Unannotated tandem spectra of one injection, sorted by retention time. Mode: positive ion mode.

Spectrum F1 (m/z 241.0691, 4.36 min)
84.9608=7
93.0714=7
113.0611=12
123.0813=7
131.0042=7
144.0887=7
158.9787=7
159.0640=10
160.9995=6
168.0633=6
175.0325=9
181.0456=19
182.0948=11
182.9525=7
197.0135=10
215.0240=11
237.0205=7
241.0670=100

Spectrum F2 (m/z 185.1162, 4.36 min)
75.0275=6
84.9622=11
93.0360=5
128.9538=10
132.0456=7
141.9610=9
142.9540=8
143.0699=8
149.0137=6
160.9836=6
161.9470=6
163.1153=28
163.9460=11
167.0615=5
169.9928=6
175.0755=5
181.1254=6
185.1162=100

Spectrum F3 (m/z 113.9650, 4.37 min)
82.9935=4
84.9591=9
86.9917=11
90.9482=87
91.0021=45
92.0011=13
92.9971=12
97.0245=16
99.0081=9
100.0047=13
100.9431=43
101.0198=10
110.0120=14
113.9654=100

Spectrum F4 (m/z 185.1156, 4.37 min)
98.0607=6
114.9565=7
117.9847=5
122.9116=7
128.9602=6
142.9609=8
143.9212=13
144.0011=7
145.1041=13
146.9588=10
157.0149=5
163.0056=10
163.1172=40
180.9926=6
181.0204=7
181.1228=7
181.9557=15
185.1165=100

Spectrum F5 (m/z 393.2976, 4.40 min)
98.9888=9
192.8654=9
210.8862=9
213.0000=12
224.8818=9
245.0627=9
252.9892=7
255.0201=9
277.9350=9
288.9415=8
291.9488=10
299.0030=7
307.0878=8
311.9396=7
344.9807=10
345.2024=9
360.1941=8
393.2952=100

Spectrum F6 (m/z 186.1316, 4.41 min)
75.0277=10
117.9802=22
127.0730=11
127.0960=21
131.0041=10
143.9211=12
143.9601=14
144.9939=14
145.1059=25
146.9614=12
148.9799=11
157.0177=11
161.1061=10
163.0050=10
163.1180=100
163.9393=12
181.1273=18
181.9483=17

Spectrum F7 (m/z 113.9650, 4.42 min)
81.9990=17
82.9985=10
83.0636=10
86.9933=9
90.9494=32
91.0033=31
92.0004=52
95.0497=5
97.0273=3
97.9693=7
99.0094=13
100.9421=7
104.0113=11
108.9581=9
113.9637=100

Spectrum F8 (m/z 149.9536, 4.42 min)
79.0533=9
105.9640=100
107.9593=16
110.0085=14
113.9533=8
119.0237=7
121.0964=12
122.0222=12
130.9584=7
130.9787=5
132.0082=14
133.0075=9
149.9541=11

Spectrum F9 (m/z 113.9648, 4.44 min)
81.9967=33
90.9493=46
91.0023=100
92.0011=30
100.0090=41
100.9432=11
101.0068=17
113.9637=98

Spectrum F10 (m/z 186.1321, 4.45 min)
84.9613=15
90.9506=10
99.0656=10
107.0727=12
109.0697=19
139.9851=10
143.9936=12
145.1115=10
147.9659=11
153.1033=11
157.0201=10
162.0656=11
163.1180=100
163.9394=16
170.1020=11
177.9893=12
181.1274=25
186.1359=21

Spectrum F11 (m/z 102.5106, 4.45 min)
79.0192=62
85.0332=3
88.0245=100
91.0024=9
97.0300=60
98.0333=4
99.0209=5

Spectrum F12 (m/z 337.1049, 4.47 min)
96.9369=8
115.9494=9
120.0548=9
131.0006=12
135.0780=8
140.9868=9
157.0860=11
160.9910=7
176.9814=10
245.0406=7
261.0588=8
277.9820=12
313.2015=9
317.0268=8
319.1127=8
330.8657=7
331.2178=10
337.1059=100

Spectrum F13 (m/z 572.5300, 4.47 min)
89.9428=14
95.0118=17
155.0396=14
185.0217=14
188.0020=14
359.7820=16
389.0636=17
392.8750=14
398.9804=14
412.9008=16
414.9495=17
449.7119=17
463.2549=14
522.8822=17
526.5040=100
542.5225=17
557.2075=15
569.3594=15

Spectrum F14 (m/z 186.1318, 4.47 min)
75.0289=20
93.0732=14
105.9396=14
111.0398=17
121.1051=19
127.0948=25
143.9170=16
144.9931=18
145.1031=16
161.9714=17
163.0083=31
163.0920=17
163.1165=100
163.9430=66
164.0555=15
164.9856=39
167.0229=27
181.9550=18

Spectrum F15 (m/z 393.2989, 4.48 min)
83.0238=11
131.0042=26
149.0231=25
185.9253=11
223.0495=11
225.0477=13
239.0007=9
253.8947=9
253.9305=9
277.0299=10
293.1183=10
321.9648=10
324.9696=9
327.0194=13
337.1042=9
341.3217=9
360.0121=12
393.2985=100

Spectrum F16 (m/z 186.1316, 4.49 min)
79.0228=19
83.9422=19
84.9597=62
93.0376=37
97.0469=20
105.9348=30
112.0282=24
127.0958=35
128.9528=36
144.9958=18
145.1112=29
145.9281=19
146.9744=21
161.9310=23
162.0082=22
163.1185=100
163.9432=55
181.1242=70

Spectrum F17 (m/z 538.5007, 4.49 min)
131.0029=20
137.0063=19
150.9670=18
224.8397=19
242.8519=23
248.9205=25
277.9229=17
323.0219=18
337.0780=17
341.8318=19
395.4807=17
397.0606=17
410.0490=18
433.4329=24
478.5341=18
489.4964=33
498.4940=100
507.4918=84

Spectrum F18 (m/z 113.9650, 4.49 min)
80.9323=12
82.9974=9
83.0636=13
86.9944=14
89.9633=9
90.9450=28
91.0022=92
91.9988=5
100.0097=21
101.0069=25
108.8534=13
112.0286=15
113.9653=100

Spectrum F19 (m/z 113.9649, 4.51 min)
81.9989=11
90.9501=20
91.0022=60
92.0007=64
100.0094=12
100.9439=7
101.0062=6
112.0197=12
113.9643=100

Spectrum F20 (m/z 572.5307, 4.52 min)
149.0135=40
197.0517=19
285.9780=19
288.9069=16
296.8824=18
338.9414=18
359.9145=18
388.9881=22
398.9272=17
412.8527=20
415.0206=17
450.1819=17
460.9643=17
501.0081=16
526.5105=100
527.0084=23
527.4998=17
545.9711=20

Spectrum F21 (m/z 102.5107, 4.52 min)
78.9606=4
79.0197=57
88.0246=100
92.9852=6
97.0299=53
98.0014=6

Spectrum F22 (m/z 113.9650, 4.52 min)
81.9977=17
82.9965=18
86.9921=15
90.9507=25
91.0019=74
92.0019=16
92.0172=12
92.0677=11
94.0080=14
100.0299=17
100.1015=14
100.9440=27
100.9866=20
101.0065=61
103.0107=13
104.0089=20
109.0334=20
113.9647=100

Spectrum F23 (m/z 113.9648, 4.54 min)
83.0676=6
89.9408=5
90.9489=17
91.0017=62
92.0023=28
95.0059=8
97.0654=8
97.9952=5
98.9753=2
100.0076=27
100.9986=6
102.0056=7
112.0308=7
113.9651=100

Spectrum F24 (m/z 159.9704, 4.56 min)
76.9287=9
103.0434=20
115.0439=9
117.9356=35
123.1208=13
127.0070=10
128.9511=100
131.0020=11
133.0644=10
135.9447=18
138.0595=12
139.0120=7
139.9565=10
141.9289=7
141.9595=10
147.9561=11
148.0593=14
153.9591=23

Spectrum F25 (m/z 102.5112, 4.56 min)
79.0187=72
80.0203=5
84.0427=3
88.0247=100
91.0001=4
97.0303=75

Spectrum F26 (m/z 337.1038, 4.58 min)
98.9893=16
121.9986=15
130.9979=14
171.0496=14
189.0429=15
195.0141=15
212.9177=14
216.9478=14
236.9212=17
258.8600=17
261.1108=15
265.0504=16
270.8987=17
277.9930=14
313.0638=16
313.2213=17
330.9377=21
337.0999=100

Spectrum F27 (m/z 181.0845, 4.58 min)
97.9677=17
112.9677=11
113.9625=22
122.1040=11
123.0416=26
123.0764=14
124.0472=10
126.9940=10
131.9724=10
138.0646=12
139.9264=37
141.9618=28
155.9754=13
157.0169=15
157.9775=14
159.9678=42
163.0409=10
181.0862=100

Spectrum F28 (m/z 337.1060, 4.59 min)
121.0004=14
131.0031=14
148.0044=15
149.0132=17
157.1220=15
209.0525=13
218.0401=14
221.0910=18
237.0709=12
248.0222=12
257.1755=13
293.8965=15
294.8893=12
296.2115=12
300.0036=13
313.9281=17
335.1213=13
337.1072=100

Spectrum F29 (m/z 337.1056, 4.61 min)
95.0882=8
146.9762=6
169.0220=8
175.9461=6
176.0029=7
201.9796=6
247.0925=6
256.0198=11
259.8671=8
262.0521=8
263.0307=7
275.1066=7
283.9415=6
298.9717=7
300.9225=7
313.1463=6
325.3893=11
337.1042=100

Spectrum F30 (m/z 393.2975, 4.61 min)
109.0669=14
141.0816=11
150.0328=10
163.9896=10
171.0611=12
182.8390=10
197.0156=10
203.0071=10
220.9974=16
266.9451=10
313.0686=10
318.9335=12
336.1397=13
337.9805=10
373.1382=14
376.0339=11
389.7469=13
393.3011=100

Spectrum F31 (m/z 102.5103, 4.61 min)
79.0200=53
80.0239=5
86.8651=3
87.9922=5
88.0244=100
88.1160=6
89.0248=3
93.0208=5
97.0297=66
99.0068=5
100.0260=5

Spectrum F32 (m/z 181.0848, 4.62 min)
88.1096=17
88.9309=19
97.9712=41
113.9639=21
114.9831=15
123.0807=57
123.9776=16
130.9682=32
139.0060=17
140.9525=25
141.9588=86
146.9738=14
156.9848=14
159.9685=52
162.9916=15
163.1115=19
177.9574=23
181.0841=100

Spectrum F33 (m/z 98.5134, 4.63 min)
77.9992=24
87.0049=100
88.0046=14
88.0226=11
95.9654=8
96.0100=77

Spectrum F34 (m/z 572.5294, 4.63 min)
176.0247=15
212.0865=12
212.9104=12
229.9226=18
308.9290=12
329.1528=18
410.4219=13
456.2881=14
462.5415=15
472.4786=12
481.8680=15
513.9217=15
526.5045=100
527.0118=24
527.2281=13
527.5026=26
535.5193=14
537.4721=12

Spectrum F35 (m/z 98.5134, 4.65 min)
74.9989=14
77.9995=26
82.9968=14
86.9922=15
87.0060=100
91.0842=7
96.0105=25

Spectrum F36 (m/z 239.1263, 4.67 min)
84.9620=10
123.0429=12
125.0248=10
137.9669=6
140.0439=7
152.1070=7
154.9435=7
165.0883=65
166.0938=7
171.0386=9
177.1268=10
181.0804=10
183.0358=7
191.0381=9
195.9702=7
211.0684=7
226.9366=7
239.1254=100

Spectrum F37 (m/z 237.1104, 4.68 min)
115.0360=15
123.0411=46
126.9668=11
131.0011=30
141.0549=9
149.0133=9
161.9599=17
165.0896=14
177.1272=12
178.0601=11
181.9834=10
183.9130=20
195.0176=15
206.9993=13
211.9583=14
223.1293=11
226.0967=15
237.1125=100

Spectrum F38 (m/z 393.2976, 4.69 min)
149.0151=11
157.0184=18
201.0155=13
223.0459=15
247.9747=10
248.9985=9
252.9970=10
256.9178=11
296.8978=10
299.0058=9
304.9856=9
311.0564=10
322.9004=11
327.1797=11
327.9942=14
351.0970=10
376.9514=11
393.2967=100

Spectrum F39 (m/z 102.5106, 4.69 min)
79.0196=29
82.0241=3
88.0246=100
97.0297=59
100.0072=4

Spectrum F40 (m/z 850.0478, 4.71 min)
129.9416=7
175.9876=10
208.9194=8
209.9565=10
248.9164=10
317.9340=9
397.9368=9
644.6950=7
653.3696=8
674.0424=8
677.7479=7
704.3181=8
706.1069=7
807.0075=7
808.0115=100
808.8954=7
808.9964=22
850.0444=32

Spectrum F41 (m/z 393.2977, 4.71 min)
205.0114=11
223.0464=9
228.9793=7
233.0477=7
263.0224=7
272.9963=7
310.1241=7
311.1659=8
315.9881=9
316.9240=7
317.9185=9
324.9388=7
331.0470=6
333.1311=8
334.1497=7
360.0114=14
373.9328=7
393.2996=100

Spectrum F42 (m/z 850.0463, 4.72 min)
83.0225=11
233.0809=11
246.9243=12
362.8197=10
372.4141=11
386.9669=10
494.9019=9
515.8958=9
563.9612=10
636.9184=10
655.9623=11
672.3574=9
735.5122=11
807.9991=100
809.0044=49
810.0002=9
811.0182=12
850.0341=20

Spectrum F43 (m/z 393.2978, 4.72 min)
137.0076=9
139.0076=9
159.0094=10
167.9401=10
180.9828=10
191.9719=9
220.9740=10
255.0869=12
255.9455=11
270.9787=9
274.8825=13
296.9400=9
307.1297=9
316.9145=10
323.8273=9
347.1768=19
367.9735=11
393.2970=100

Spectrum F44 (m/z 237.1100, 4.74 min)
99.9907=10
118.9453=8
123.0435=53
128.0019=8
141.0462=11
152.0514=11
177.9922=10
181.1234=8
183.0872=9
195.0155=11
197.9792=7
198.0964=8
200.0501=10
207.0619=9
212.9569=10
213.0122=8
221.1193=8
237.1104=100

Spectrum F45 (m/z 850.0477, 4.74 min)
228.9164=12
230.9239=8
247.9742=9
250.9137=8
431.9458=8
451.9627=7
455.9870=7
515.7292=9
662.5350=9
675.4126=8
677.0491=8
697.2670=7
738.6036=9
807.9305=7
808.0029=100
808.9950=15
810.0359=9
850.0519=16

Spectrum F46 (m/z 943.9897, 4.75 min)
326.9539=17
355.4386=13
392.7627=14
419.4887=13
503.7780=13
506.8002=11
557.9267=13
566.8289=12
589.4171=15
617.7761=11
628.2149=12
631.8229=15
663.9073=14
688.7623=11
691.7435=12
741.7025=14
921.9994=13
943.9996=100

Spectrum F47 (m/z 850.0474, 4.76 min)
164.9644=12
229.8862=9
245.9382=10
248.9163=8
258.9652=9
300.9265=9
340.9261=8
427.7632=8
487.1584=8
563.9645=19
602.3518=11
663.4102=9
669.8087=9
675.9899=14
807.9979=100
808.9948=47
809.9901=13
850.0518=11

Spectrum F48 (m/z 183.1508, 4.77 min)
97.9702=18
113.9635=4
131.9763=4
140.9516=4
141.9277=3
141.9613=25
156.1396=100
157.1396=3
159.9701=32
164.9854=7
183.1514=51

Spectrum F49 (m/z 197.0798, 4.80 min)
113.9414=10
123.0405=20
128.0234=14
131.9518=11
132.0453=12
132.9891=11
134.0512=11
137.0976=18
139.0746=16
145.0344=12
150.9398=10
158.0071=14
168.0580=10
172.9630=20
173.9908=12
177.0456=14
185.0291=14
197.0811=100

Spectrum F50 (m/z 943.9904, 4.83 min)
123.0424=12
274.9455=12
324.9185=11
330.9091=18
385.3541=14
401.0270=11
478.8223=12
487.9845=11
497.7663=11
622.0302=12
669.6554=11
671.6594=13
716.0643=15
735.2660=12
755.3325=19
800.9232=13
836.4102=12
944.0027=100

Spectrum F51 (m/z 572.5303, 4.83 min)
131.0032=17
139.0067=18
141.0379=17
167.0228=26
181.0501=22
194.8890=18
241.8996=17
255.1746=21
310.8847=18
317.1849=18
335.0552=21
372.9214=17
401.0364=17
410.8889=22
453.4655=28
491.8910=24
526.5086=100
527.0087=26

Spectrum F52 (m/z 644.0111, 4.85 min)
139.0102=12
181.0606=13
242.8432=19
243.0553=16
329.0150=12
355.9762=12
378.0006=12
381.9394=13
418.8756=17
439.9355=15
443.4892=18
446.0227=13
472.0099=11
517.0244=11
522.4120=16
564.6962=14
586.4010=23
644.0154=100

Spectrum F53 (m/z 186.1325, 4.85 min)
76.0294=9
79.0239=14
114.0178=8
117.9366=9
127.0930=27
128.0958=10
143.9201=8
145.1061=40
145.9565=13
146.1132=10
159.9766=9
162.0108=8
163.1145=100
164.9872=17
180.1081=12
181.1283=21
181.9549=13
186.1302=24

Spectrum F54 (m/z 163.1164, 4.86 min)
84.9643=21
96.9920=21
101.0361=25
104.0467=20
107.0191=53
109.0217=20
114.0052=30
120.0369=19
120.0505=24
128.0517=26
131.0571=25
137.0558=99
139.0520=23
139.9854=21
140.9849=25
148.0541=28
149.0667=100
151.0075=26

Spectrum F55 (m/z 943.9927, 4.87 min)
228.9108=23
265.0145=16
398.3871=17
405.9469=15
486.8621=20
491.7675=20
491.9194=16
535.0472=18
542.3696=16
542.7785=18
564.8862=17
638.8542=20
663.2673=19
680.1816=25
766.9294=16
783.8125=15
921.9978=22
943.9953=100

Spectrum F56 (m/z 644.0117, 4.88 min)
131.0002=23
182.8725=17
192.9436=14
243.0551=18
245.0684=14
313.0837=14
319.9412=15
336.8730=15
341.2503=16
411.9717=16
418.8387=17
450.9831=15
468.7961=15
484.8928=13
527.5182=18
530.4597=26
565.0012=25
644.0087=100

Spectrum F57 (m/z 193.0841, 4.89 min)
84.9612=21
107.9620=65
108.9656=23
109.9582=40
112.0321=32
135.0138=22
135.0449=44
139.0013=21
149.0170=19
150.9332=19
151.9494=72
153.9490=55
168.0546=19
168.9456=25
169.9617=100
170.9825=35
171.9648=19
193.0830=27

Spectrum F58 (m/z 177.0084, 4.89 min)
84.9644=22
104.0327=18
125.0193=19
131.0054=100
134.9661=10
140.9978=17
144.9955=5
149.0152=63
150.0138=12
164.8134=7
165.0593=19
167.0204=22
168.9490=9
169.9518=16
177.0081=91

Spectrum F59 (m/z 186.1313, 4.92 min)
75.0268=12
77.0259=8
105.9366=8
114.0176=9
127.0949=32
138.9791=8
143.9191=10
145.1044=38
146.9679=8
147.0872=8
163.1152=100
163.9418=18
164.1128=10
164.9901=12
167.0452=9
167.1071=10
179.9776=8
181.1276=32

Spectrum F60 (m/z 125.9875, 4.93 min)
83.0104=16
84.9598=100
85.9669=13
90.9464=12
93.0199=19
102.9705=11
107.9415=11
116.0041=14
116.9735=7
117.9585=8

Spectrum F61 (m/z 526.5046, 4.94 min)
100.9907=16
157.0167=15
177.8680=15
190.9467=16
305.0710=18
345.9778=22
386.4759=18
415.1389=15
431.0643=16
432.8013=16
435.0221=14
437.2174=16
453.9127=22
454.9522=23
499.0052=18
502.9429=14
506.2752=20
526.5055=100

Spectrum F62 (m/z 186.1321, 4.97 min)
89.0421=5
101.0437=5
107.9508=7
113.9649=5
123.1242=7
127.0931=31
136.9555=5
145.1053=24
145.9268=10
148.9825=6
163.0603=7
163.1161=100
163.9370=11
164.9886=6
180.0280=5
181.1290=29
181.9509=11
182.1268=7

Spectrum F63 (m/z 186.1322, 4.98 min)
75.0272=12
93.0387=9
99.0630=6
126.0979=7
127.0948=14
128.9529=9
133.9933=7
143.9141=8
144.9933=6
145.1057=34
152.9926=6
156.0694=8
163.1154=100
163.9377=16
164.1226=8
167.1062=6
169.0914=6
181.1324=18

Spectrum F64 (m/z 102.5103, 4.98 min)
79.0194=43
81.9938=3
84.9604=4
88.0244=100
89.0231=4
91.0051=5
91.9998=7
97.0280=40
98.0296=5
100.0362=4

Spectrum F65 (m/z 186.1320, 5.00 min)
75.0228=7
79.0229=9
121.0698=6
127.0953=16
143.9206=8
143.9626=7
143.9957=5
144.9951=10
145.1070=30
145.9295=10
146.9630=9
162.9960=6
163.0906=5
163.1175=100
163.9403=16
164.1168=14
181.1282=17
186.1336=18

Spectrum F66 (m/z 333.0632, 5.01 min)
121.0121=11
131.0018=14
149.0647=19
157.0133=10
167.9436=12
173.0145=11
181.0189=10
190.1278=14
199.0072=10
203.0358=27
223.9421=10
240.8511=11
254.9521=10
256.8680=9
275.0474=11
313.2031=10
331.1342=10
333.0672=100

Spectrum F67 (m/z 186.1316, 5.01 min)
75.0295=14
89.0455=9
106.9358=9
114.9540=13
118.9636=9
127.0956=39
134.9539=9
143.9169=10
145.1045=11
148.0473=13
157.0706=10
162.0126=8
163.1164=100
163.9428=13
168.1133=9
174.0813=12
181.1267=73
186.1319=19

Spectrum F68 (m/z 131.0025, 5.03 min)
79.0047=8
84.9573=7
88.0152=15
90.9019=13
97.0087=13
98.0267=19
102.0112=5
104.0081=10
111.9683=8
112.9920=6
114.9355=8
119.0105=8
120.0415=10
121.9677=100
122.0170=8
124.9558=6
129.0323=9
131.0020=41

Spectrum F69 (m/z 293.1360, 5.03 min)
118.9613=11
125.0287=13
131.0025=9
139.0729=11
147.0552=10
151.9531=11
155.0125=13
186.9884=14
191.0440=11
203.0911=11
228.9162=10
230.0450=9
251.0610=9
263.9734=15
271.9241=9
276.2269=12
289.0747=13
293.1347=100

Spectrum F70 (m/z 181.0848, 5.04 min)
95.0898=16
97.9690=25
109.0566=16
113.9646=72
123.0771=15
139.9233=19
141.9134=21
141.9605=45
146.9960=16
148.0924=23
154.1278=16
155.9787=20
157.9398=20
159.9674=70
162.9968=18
164.9878=20
169.0441=18
181.0840=100

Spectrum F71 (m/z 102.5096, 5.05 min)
79.0201=79
88.0242=100
92.0009=10
97.0300=61

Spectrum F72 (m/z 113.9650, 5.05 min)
81.9983=21
89.9660=17
90.9325=17
90.9507=100
91.0019=83
91.9991=50
93.0075=16
100.0098=42
101.0058=53
104.0299=15
107.0151=19
110.9763=19
111.9969=12
113.9637=93

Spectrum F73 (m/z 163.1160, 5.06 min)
80.0131=38
84.9608=48
93.0374=40
95.0094=45
97.9932=36
101.1022=38
109.0217=45
110.0414=88
116.9992=43
131.0558=67
134.9806=39
137.0578=91
140.0080=45
145.1007=41
145.9366=38
153.0699=42
159.0212=39
160.0725=100

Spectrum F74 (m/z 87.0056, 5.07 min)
75.3524=20
82.9798=61
84.0159=100

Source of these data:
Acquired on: maXis 4G
Run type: blank
Study: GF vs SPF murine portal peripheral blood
